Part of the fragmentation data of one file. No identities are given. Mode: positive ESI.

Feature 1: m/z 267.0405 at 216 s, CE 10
[267.041:1.000]
[262.000:0.024]
[243.989:0.051]
[243.029:0.264]
[241.061:0.038]
[225.019:0.586]
[223.051:0.071]
[223.016:0.025]
[207.008:0.098]
[181.029:0.031]

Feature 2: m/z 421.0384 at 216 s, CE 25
[421.039:0.045]
[305.996:0.211]
[287.985:1.000]
[269.975:0.154]

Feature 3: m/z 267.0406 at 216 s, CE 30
[243.029:0.231]
[225.019:0.567]
[217.050:0.040]
[207.008:0.089]
[199.039:0.889]
[197.983:0.040]
[181.029:1.000]
[163.018:0.186]
[154.018:0.090]
[136.007:0.081]

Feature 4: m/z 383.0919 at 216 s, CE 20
[365.062:0.082]
[341.063:0.050]
[340.995:0.030]
[303.967:0.023]
[287.986:0.129]
[207.064:0.036]
[174.053:0.072]
[152.071:1.000]
[134.060:0.237]
[110.060:0.020]

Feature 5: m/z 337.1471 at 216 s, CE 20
[337.147:1.000]
[241.025:0.005]
[223.014:0.008]
[205.016:0.011]

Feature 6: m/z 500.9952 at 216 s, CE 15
[421.038:1.000]
[361.050:0.039]
[287.986:0.038]

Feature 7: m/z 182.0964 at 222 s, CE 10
[182.096:1.000]
[167.073:0.009]
[141.959:0.012]

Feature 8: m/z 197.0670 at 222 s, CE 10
[197.067:1.000]
[173.973:0.005]
[85.029:0.069]

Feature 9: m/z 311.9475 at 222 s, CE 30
[244.943:0.056]
[232.975:0.193]
[215.000:0.053]
[214.964:1.000]
[214.868:0.097]
[213.007:0.060]
[196.954:0.316]
[189.007:0.051]
[116.997:0.066]
[61.040:0.517]

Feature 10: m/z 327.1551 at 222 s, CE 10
[327.155:1.000]
[310.128:0.049]
[268.081:0.006]

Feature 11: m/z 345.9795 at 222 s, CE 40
[303.957:0.135]
[285.947:0.049]
[248.996:0.023]
[242.011:0.022]
[239.996:0.112]
[224.001:1.000]
[221.985:0.137]
[212.001:0.031]
[193.990:0.065]
[134.060:0.037]

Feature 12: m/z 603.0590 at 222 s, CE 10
[603.059:0.086]
[523.102:0.142]
[470.008:0.048]
[451.996:1.000]
[437.009:0.154]
[372.039:0.228]

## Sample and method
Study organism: Homo sapiens
Data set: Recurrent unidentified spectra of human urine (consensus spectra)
